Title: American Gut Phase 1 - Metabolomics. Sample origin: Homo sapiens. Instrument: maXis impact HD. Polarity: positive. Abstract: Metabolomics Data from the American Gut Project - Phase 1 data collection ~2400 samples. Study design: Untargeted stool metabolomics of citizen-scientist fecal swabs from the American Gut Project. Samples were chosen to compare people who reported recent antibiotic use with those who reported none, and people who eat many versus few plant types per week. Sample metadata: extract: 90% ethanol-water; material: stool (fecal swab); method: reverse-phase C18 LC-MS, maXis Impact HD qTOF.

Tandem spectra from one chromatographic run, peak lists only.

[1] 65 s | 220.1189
220.119=100 | 215.934=10 | 200.036=11 | 184.099=8 | 163.006=7 | 139.106=6 | 90.056=9

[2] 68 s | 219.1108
217.106=100 | 202.105=15 | 192.997=27 | 184.098=13 | 173.130=22 | 156.999=24 | 124.076=25 | 85.062=16

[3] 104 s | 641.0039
623.014=43 | 604.016=64 | 589.645=55 | 582.014=48 | 581.924=100 | 553.921=45 | 400.087=64 | 395.141=75 | 393.971=73 | 371.974=77
355.961=57 | 340.974=98 | 315.025=52 | 239.139=48

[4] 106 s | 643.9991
641.983=24 | 641.515=25 | 641.013=100 | 622.728=31 | 602.016=55 | 589.731=40 | 582.014=25 | 540.141=33 | 439.859=24 | 435.972=39
409.034=27 | 208.924=34

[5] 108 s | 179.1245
179.127=81 | 157.969=42 | 129.978=38 | 119.047=62 | 100.073=69 | 91.053=100

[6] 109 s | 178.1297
158.962=40 | 155.031=18 | 150.013=73 | 144.981=22 | 136.934=20 | 135.940=28 | 128.944=26 | 119.047=100 | 105.045=40

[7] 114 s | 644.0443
642.031=30 | 641.006=100 | 593.861=24 | 582.196=30 | 554.125=24 | 512.790=26 | 481.988=30 | 479.986=21 | 478.240=28 | 477.171=28
469.203=23 | 462.828=23 | 368.774=30 | 352.940=23

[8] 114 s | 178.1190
154.010=22 | 150.018=73 | 136.927=29 | 119.050=91 | 91.053=100

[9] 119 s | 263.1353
263.139=36 | 261.133=100 | 261.083=6 | 259.977=7 | 231.121=5 | 223.025=4 | 184.013=4 | 147.114=6 | 136.905=5 | 98.988=4

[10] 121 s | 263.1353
263.135=26 | 261.130=100 | 217.101=3 | 200.177=3 | 172.893=4 | 96.045=3

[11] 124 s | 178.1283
175.031=100 | 153.948=56 | 150.014=64 | 119.049=64 | 91.056=72 | 84.958=74

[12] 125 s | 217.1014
217.104=100 | 204.085=11 | 181.069=7 | 172.134=6 | 172.082=8 | 158.981=6 | 134.094=7 | 129.057=5

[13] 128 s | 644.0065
644.007=100 | 642.229=7 | 640.981=10 | 640.885=6 | 640.017=6 | 623.022=6 | 602.028=9 | 556.926=7 | 541.996=6 | 514.137=6
491.234=6 | 302.124=6 | 289.950=6 | 237.032=7

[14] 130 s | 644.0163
644.011=100 | 641.497=6 | 641.282=4 | 623.909=4 | 622.033=6 | 619.214=5 | 602.021=13 | 481.321=4 | 457.998=5 | 434.869=5
248.975=4 | 186.011=4 | 143.084=4 | 127.040=7

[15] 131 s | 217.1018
217.105=100 | 189.093=9 | 176.935=9 | 174.953=7 | 154.128=8 | 144.071=5 | 135.113=7 | 131.946=10 | 123.084=11

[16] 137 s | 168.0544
168.054=100 | 163.065=7 | 155.056=10 | 148.057=11 | 146.040=6 | 143.999=5 | 139.052=13 | 135.050=7 | 126.044=12 | 123.090=5
117.040=5 | 84.962=16

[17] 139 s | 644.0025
644.007=100 | 641.527=8 | 630.594=10 | 622.798=8 | 613.831=9 | 538.882=8 | 478.823=10 | 469.040=8 | 440.922=15 | 417.096=7
412.206=8 | 346.854=7 | 178.008=9 | 89.042=7

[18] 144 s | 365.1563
365.156=71 | 363.161=100 | 358.884=5 | 339.225=6 | 335.771=8 | 317.893=5 | 316.871=5 | 290.177=6 | 257.001=4 | 238.020=5
196.902=4 | 182.082=6 | 166.993=5 | 136.915=4

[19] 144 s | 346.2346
344.223=5 | 329.204=8 | 328.205=29 | 327.200=100 | 283.173=6 | 221.135=5 | 177.111=19 | 134.088=4 | 133.085=54 | 89.060=56

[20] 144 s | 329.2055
329.205=4 | 327.202=99 | 283.172=8 | 239.145=4 | 221.138=10 | 178.116=6 | 177.113=38 | 151.095=4 | 134.089=10 | 133.086=100
90.065=8 | 89.060=80 | 87.046=4

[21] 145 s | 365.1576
365.156=60 | 363.163=100 | 305.157=9

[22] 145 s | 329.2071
327.202=85 | 283.176=7 | 239.150=6 | 222.141=4 | 221.138=7 | 195.122=3 | 178.115=8 | 177.110=38 | 134.088=10 | 133.085=96
90.064=7 | 89.059=100 | 87.043=5

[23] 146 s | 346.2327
344.229=6 | 329.205=4 | 328.206=28 | 327.201=100 | 283.175=4 | 221.138=3 | 177.111=17 | 134.089=3 | 133.086=40 | 90.063=4
89.059=43

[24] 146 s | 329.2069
327.202=100 | 327.034=3 | 284.178=4 | 240.149=4 | 239.147=9 | 222.142=7 | 221.137=9 | 195.123=6 | 178.114=8 | 177.113=26
134.088=9 | 133.086=79 | 90.064=4 | 89.060=99

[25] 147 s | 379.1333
379.134=32 | 377.144=100 | 362.166=4 | 360.993=4 | 322.151=5 | 319.139=19 | 292.053=5 | 281.005=4 | 232.997=4 | 209.054=4
199.114=4 | 196.041=4 | 114.951=4 | 105.031=4

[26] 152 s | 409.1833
409.187=99 | 407.277=6 | 407.188=100 | 383.337=6 | 363.238=5 | 311.197=5 | 307.045=6 | 234.943=6 | 212.076=5 | 202.096=5
151.149=5 | 134.967=5 | 125.081=5 | 96.082=5

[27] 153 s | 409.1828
409.184=100 | 407.189=84 | 384.987=3 | 350.185=4 | 349.184=3 | 339.218=4 | 319.138=3 | 251.078=5 | 223.110=4 | 181.036=4
133.075=3

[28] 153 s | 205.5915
189.040=16 | 187.958=18 | 183.077=95 | 181.041=22 | 168.982=14 | 161.066=100 | 160.060=17 | 145.021=14 | 139.056=39 | 137.027=23

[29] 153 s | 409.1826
409.187=22 | 407.189=100 | 349.183=15

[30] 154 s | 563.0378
481.266=12 | 330.008=4 | 311.017=5 | 302.225=3 | 295.009=16 | 294.019=16 | 293.012=100 | 271.032=5 | 142.084=5

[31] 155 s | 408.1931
408.191=100 | 350.188=11 | 350.149=3 | 349.182=66

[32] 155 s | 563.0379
481.260=15 | 458.988=4 | 345.005=3 | 312.023=4 | 311.030=13 | 295.012=10 | 294.018=9 | 293.014=100 | 271.032=7 | 237.156=4

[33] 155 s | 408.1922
408.193=100 | 350.186=21 | 349.183=64

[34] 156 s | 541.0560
515.894=4 | 511.797=3 | 459.284=5 | 405.222=3 | 397.322=3 | 273.037=6 | 272.042=13 | 271.033=100 | 157.015=8 | 156.012=33
116.027=4

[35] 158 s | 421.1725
421.169=100 | 415.702=3 | 397.932=2 | 382.105=3 | 377.043=3 | 363.165=11 | 320.156=3 | 310.895=3 | 255.236=4 | 231.081=3
191.899=4 | 173.030=3 | 141.072=4 | 119.087=2

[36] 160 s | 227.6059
207.055=30 | 205.091=100 | 205.062=17 | 191.182=16 | 189.043=22 | 188.059=16 | 183.079=47 | 181.948=17 | 181.041=26 | 163.032=13
161.065=66 | 143.000=20 | 139.048=15 | 100.992=14

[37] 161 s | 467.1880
467.187=100 | 465.193=99 | 449.124=15 | 443.841=12 | 407.192=13 | 267.024=9 | 251.079=13 | 246.962=10 | 243.037=11 | 233.069=13
224.094=10 | 174.084=14 | 117.996=9 | 117.064=9

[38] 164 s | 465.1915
465.196=100 | 463.290=5 | 408.189=5 | 407.194=17 | 376.122=5 | 368.754=5 | 359.023=5 | 324.079=5 | 310.934=4 | 303.148=4
295.164=4 | 265.109=4 | 249.122=4 | 240.146=6

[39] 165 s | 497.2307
497.237=100 | 495.241=34 | 495.092=4 | 479.249=5 | 444.652=5 | 437.246=5 | 422.087=5 | 399.083=4 | 355.216=4 | 264.935=4
256.170=7 | 205.027=4 | 166.052=5 | 156.978=4

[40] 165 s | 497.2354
497.237=100 | 495.239=39 | 463.134=2 | 438.148=2 | 431.327=2 | 383.753=2 | 371.868=2 | 350.186=2 | 322.095=2 | 279.191=2
275.111=3 | 266.936=3 | 213.081=2 | 169.033=2

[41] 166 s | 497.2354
497.236=46 | 495.241=100 | 495.177=5 | 437.237=10

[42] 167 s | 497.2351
497.240=11 | 495.241=100 | 437.235=11

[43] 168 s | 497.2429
497.243=6 | 495.242=100 | 438.238=3 | 437.235=13

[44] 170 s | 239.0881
239.090=100 | 214.911=5 | 192.910=10 | 188.929=8 | 177.112=7 | 151.099=10 | 142.039=13 | 133.077=10 | 116.071=5 | 107.083=7
93.071=10 | 89.060=7

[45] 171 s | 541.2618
541.262=100 | 539.267=92 | 539.093=4 | 482.269=4 | 481.261=9

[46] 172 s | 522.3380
522.339=6 | 520.332=98 | 505.310=6 | 504.308=22 | 503.306=100 | 459.280=3 | 415.251=3 | 283.176=4 | 265.167=5 | 221.138=8
177.113=21 | 133.086=48 | 89.059=45 | 87.045=5

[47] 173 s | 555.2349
555.241=62 | 553.248=100 | 523.269=5 | 495.241=11 | 457.119=5 | 453.199=6 | 437.231=5 | 424.072=5 | 295.116=8 | 275.115=5
233.071=6 | 210.092=8 | 189.046=7 | 182.975=5

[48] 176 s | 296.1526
296.152=100 | 294.092=10 | 278.171=7 | 272.131=16 | 264.833=12 | 254.946=8 | 229.102=15 | 200.069=8 | 185.033=9 | 175.063=10
171.129=8 | 120.080=8 | 118.070=7 | 89.056=10

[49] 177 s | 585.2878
585.290=100 | 583.294=85 | 526.290=7 | 525.288=15 | 307.115=3

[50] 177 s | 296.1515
296.154=100 | 294.144=16 | 264.096=7 | 260.957=6 | 252.927=6 | 243.980=6 | 233.132=7 | 211.044=6 | 208.058=5 | 177.062=7
175.028=9 | 131.067=7 | 116.072=7 | 81.071=6

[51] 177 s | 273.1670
273.167=100 | 271.188=4 | 238.104=5 | 233.002=3 | 220.937=6 | 194.989=4 | 177.111=4 | 172.950=7 | 146.094=6 | 133.083=11
124.079=11 | 89.061=10 | 87.044=4

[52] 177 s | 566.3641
566.361=7 | 564.359=100 | 549.337=4 | 548.335=17 | 547.333=62 | 221.136=5 | 177.113=15 | 133.086=43 | 89.060=43

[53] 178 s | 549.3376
549.341=5 | 547.333=100 | 503.310=8 | 353.214=9 | 327.204=7 | 309.191=9 | 265.167=12 | 221.137=21 | 177.111=54 | 175.096=5
134.091=6 | 133.086=99 | 89.059=73 | 87.045=10

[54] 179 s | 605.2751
605.273=37 | 592.363=15 | 591.360=100 | 584.278=9 | 552.087=7 | 487.078=8 | 409.103=7 | 361.219=7 | 293.142=7 | 177.112=7
173.018=8 | 160.046=9 | 133.085=75 | 89.060=39

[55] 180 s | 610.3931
610.392=7 | 608.385=100 | 593.360=3 | 592.364=12 | 591.359=43 | 177.111=9 | 133.086=20 | 89.059=19

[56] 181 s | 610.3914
610.390=6 | 608.385=100 | 593.368=4 | 592.364=11 | 591.360=45 | 221.139=3 | 177.113=10 | 133.086=25 | 89.060=21

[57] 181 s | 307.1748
261.131=25 | 221.139=25 | 214.881=28 | 193.070=22 | 191.079=23 | 189.096=32 | 188.108=38 | 177.110=32 | 166.089=39 | 165.065=25
153.002=25 | 144.079=29 | 133.083=88 | 89.060=100

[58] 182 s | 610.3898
610.390=7 | 608.386=100 | 592.363=13 | 591.359=48 | 177.112=10 | 133.086=24 | 89.060=21

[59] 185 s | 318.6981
221.140=5 | 199.121=5 | 177.114=32 | 168.105=8 | 155.099=29 | 146.093=7 | 133.086=88 | 131.072=7 | 124.080=17 | 107.071=4
102.067=19 | 90.063=6 | 89.060=100 | 80.054=14

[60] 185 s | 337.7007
329.693=31 | 329.184=37 | 315.158=54 | 307.181=22 | 283.178=19 | 277.094=66 | 233.066=42 | 188.104=43 | 183.073=20 | 177.111=22
166.088=52 | 144.079=60 | 133.085=57 | 89.059=100
